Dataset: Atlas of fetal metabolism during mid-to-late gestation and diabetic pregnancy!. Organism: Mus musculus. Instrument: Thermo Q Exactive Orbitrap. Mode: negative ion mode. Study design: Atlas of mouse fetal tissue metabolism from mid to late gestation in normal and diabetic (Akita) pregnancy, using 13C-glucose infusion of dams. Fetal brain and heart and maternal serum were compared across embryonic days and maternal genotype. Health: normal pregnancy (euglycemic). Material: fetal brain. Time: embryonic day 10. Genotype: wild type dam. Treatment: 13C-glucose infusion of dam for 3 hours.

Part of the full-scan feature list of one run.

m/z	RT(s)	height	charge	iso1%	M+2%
460.8423	969	2.2e4	-	-	-
332.8727	969	2.0e4	-	-	-
482.8248	969	1.9e4	-	-	-
142.0494	969	1.8e4	-	-	-
316.8925	969	1.6e4	-	-	-
156.9507	969	1.4e4	-	-	-
355.8773	969	1.3e4	-	-	-
94.9553	969	1.3e4	-	-	-
94.9823	969	1.1e4	-	-	-
290.8880	969	1.0e4	-	-	-
312.8829	969	9.4e3	-	-	-
235.9039	969	8.8e3	-	-	-
255.9001	969	8.7e3	-	-	-
244.9052	972	1.2e5	-	-	-
312.9012	972	7.3e4	-	-	-
312.0107	972	5.8e4	-	-	-
224.9149	972	4.7e4	-	-	-
288.8861	972	4.0e4	-	-	-
146.9647	972	3.1e4	-	-	-
426.8546	972	2.9e4	-	-	-
368.8684	972	2.7e4	-	-	-
247.9115	972	2.3e4	-	-	-
323.8739	972	1.9e4	-	-	-
286.9220	972	1.8e4	-	-	-
418.8446	972	1.7e4	-	-	-
300.8935	972	1.3e4	-	-	-
308.8814	972	1.3e4	-	-	-
548.7949	972	1.1e4	-	-	-
348.8725	972	1.1e4	-	-	-
143.0112	972	1.0e4	-	-	-
280.8818	972	7.8e3	-	-	-
328.8784	976	8.5e4	-	-	-
394.8494	976	7.1e4	-	-	-
377.9823	976	4.9e4	-	-	-
352.8935	976	4.3e4	-	-	-
434.8418	976	4.0e4	-	-	-
418.8652	976	4.0e4	-	-	-
264.9079	976	3.7e4	-	-	-
448.8359	976	3.5e4	-	-	-
300.9161	976	3.4e4	-	-	-
378.8727	976	2.8e4	-	-	-
238.9125	976	2.5e4	-	-	-
421.8501	976	2.3e4	-	-	-
388.8647	976	2.2e4	-	-	-
330.8799	976	2.1e4	-	-	-
429.8372	976	1.9e4	-	-	-
417.9746	976	1.7e4	-	-	-
483.9459	976	1.4e4	-	-	-
344.8764	979	1.0e5	-	-	-
266.9287	979	1.0e5	-	-	-
291.8948	979	9.1e4	-	-	-
372.8926	979	7.9e4	-	-	-
336.8880	979	7.7e4	-	-	-
303.9019	979	7.4e4	-	-	-
332.9004	979	6.9e4	-	-	-
311.8906	979	6.6e4	-	-	-
250.9201	979	6.4e4	-	-	-
306.9212	979	4.2e4	-	-	-
283.9059	979	3.8e4	-	-	-
239.9289	979	3.4e4	-	-	-
370.8717	979	3.4e4	-	-	-
500.8125	979	3.3e4	-	-	-
258.9088	979	3.2e4	-	-	-
318.8877	979	3.2e4	-	-	-
406.8696	979	2.6e4	-	-	-
474.8310	979	2.5e4	-	-	-
436.8438	979	2.4e4	-	-	-
142.0497	979	2.0e4	-	-	-
304.9007	979	1.6e4	-	-	-
434.8548	979	1.5e4	-	-	-
524.8294	979	1.5e4	-	-	-
364.8725	983	8.2e4	-	-	-
397.8581	983	8.1e4	-	-	-
356.8843	983	7.2e4	-	-	-
389.8695	983	6.8e4	-	-	-
495.8342	983	6.7e4	-	-	-
450.8409	983	6.6e4	-	-	-
366.8842	983	6.3e4	-	-	-
442.8516	983	6.1e4	-	-	-
409.8665	983	5.9e4	-	-	-
373.8842	983	5.7e4	-	-	-
417.8551	983	5.6e4	-	-	-
438.8643	983	5.6e4	-	-	-
503.8227	983	5.5e4	-	-	-
462.8482	983	5.3e4	-	-	-
523.8186	983	4.5e4	-	-	-
556.8044	983	4.5e4	-	-	-
515.8300	983	4.4e4	-	-	-
470.8361	983	4.4e4	-	-	-
419.8660	983	4.2e4	-	-	-
384.8750	983	3.9e4	-	-	-
333.8978	983	3.6e4	-	-	-
313.9018	983	3.4e4	-	-	-
478.8565	983	3.3e4	-	-	-
346.8874	983	3.1e4	-	-	-
432.8568	983	2.8e4	-	-	-
331.8932	983	2.5e4	-	-	-
606.7777	983	2.0e4	-	-	-
540.8202	983	2.0e4	-	-	-
398.8713	983	1.4e4	-	-	-
100.9799	986	5.2e4	-	-	-
505.8335	986	5.1e4	-	-	-
548.8144	986	4.8e4	-	-	-
538.8194	986	4.8e4	-	-	-
452.8517	986	4.8e4	-	-	-
568.8123	986	4.4e4	-	-	-
399.8696	986	4.2e4	-	-	-
101.9795	986	3.9e4	-	-	-
441.8626	986	3.5e4	-	-	-
694.7613	986	3.4e4	-	-	-
386.8800	986	3.4e4	-	-	-
472.8490	986	3.1e4	-	-	-
644.7839	986	2.9e4	-	-	-
182.9765	986	1.8e4	-	-	-
183.0278	990	9.8e4	-	-	-
348.3869	990	8.9e4	2	58	-
368.3829	990	8.0e4	2	71	-
590.8142	990	5.3e4	-	-	-
558.8151	990	4.5e4	-	-	-
686.2753	990	4.2e4	-	-	-
560.3148	990	4.1e4	-	-	-
580.3108	990	3.8e4	2	105	-
664.7793	990	3.1e4	-	-	-
537.8315	990	2.9e4	-	-	-
780.7602	990	2.7e4	-	-	-
767.7429	990	2.1e4	-	-	-
182.9465	990	2.0e4	-	-	-
771.7413	993	1.6e5	1	31	-
100.9731	993	1.6e5	-	-	-
754.0801	993	1.1e5	-	-	-
683.4377	993	1.1e5	-	-	-
100.9807	993	1.1e5	-	-	-
877.7062	993	1.1e5	1	30	-
401.3688	993	1.0e5	-	-	-
908.7051	993	1.0e5	-	-	-
897.7033	993	9.8e4	-	-	-
802.7389	993	9.0e4	-	-	-
707.7675	993	8.9e4	-	-	-
732.0915	993	8.7e4	-	-	-
696.7742	993	8.4e4	-	-	-
767.4126	993	6.9e4	-	-	-
866.7142	993	6.0e4	-	-	-
666.2790	993	6.0e4	2	64	-
983.6700	993	5.6e4	-	-	-
719.2611	993	5.4e4	2	88	-
813.7309	993	5.2e4	-	-	-
860.0447	993	4.2e4	-	-	-
389.8761	993	3.6e4	-	-	-
788.0885	993	3.5e4	-	-	-
145.0197	993	3.3e4	-	-	-
591.8018	993	3.3e4	-	-	-
817.3948	993	3.2e4	-	-	-
772.2425	993	3.2e4	-	-	-
716.7856	993	2.6e4	-	-	-
484.8494	997	1.7e5	-	-	-
134.9842	997	1.5e5	-	-	-
123.0017	997	1.4e5	-	-	-
100.9874	997	1.4e5	-	-	-
791.7376	997	1.2e5	-	-	-
844.7201	997	1.0e5	-	-	-
124.0002	997	1.0e5	-	-	-
314.8993	997	9.7e4	-	-	-
122.9699	997	9.4e4	-	-	-
526.8262	997	9.2e4	-	-	-
453.8491	997	9.1e4	-	-	-
838.0548	997	8.6e4	-	-	-
601.8030	997	8.1e4	-	-	-
789.4024	997	8.1e4	-	-	-
100.9973	997	8.0e4	-	-	-
760.7500	997	7.4e4	-	-	-
189.0057	997	7.1e4	-	-	-
652.7879	997	6.7e4	-	-	-
613.2969	997	6.4e4	2	114	-
950.6860	997	5.9e4	-	-	-
122.9846	997	5.5e4	-	-	-
852.7131	997	4.8e4	-	-	-
167.0125	997	4.6e4	-	-	-
749.7597	997	4.3e4	-	-	-
782.0724	997	4.3e4	-	-	-
895.3658	997	4.3e4	-	-	-
185.0324	997	4.1e4	-	-	-
792.2402	997	4.1e4	-	-	-
229.0213	997	3.8e4	-	-	-
100.9769	997	3.8e4	-	-	-
873.3768	997	3.8e4	-	-	-
293.9191	997	3.7e4	-	-	-
683.7719	997	3.6e4	-	-	-
141.0205	997	3.6e4	-	-	-
633.2932	997	3.3e4	-	-	-
970.6800	997	3.3e4	-	-	-
295.4047	997	3.2e4	-	-	-
758.7507	997	3.0e4	-	-	-
825.2245	997	2.8e4	-	-	-
874.7007	997	2.7e4	-	-	-
131.9665	997	2.6e4	-	-	-
919.6949	997	2.5e4	-	-	-
864.7115	997	2.4e4	-	-	-
449.8600	997	1.9e4	-	-	-
100.0002	1000	1.7e5	-	-	-
200.9564	1000	1.6e5	-	-	-
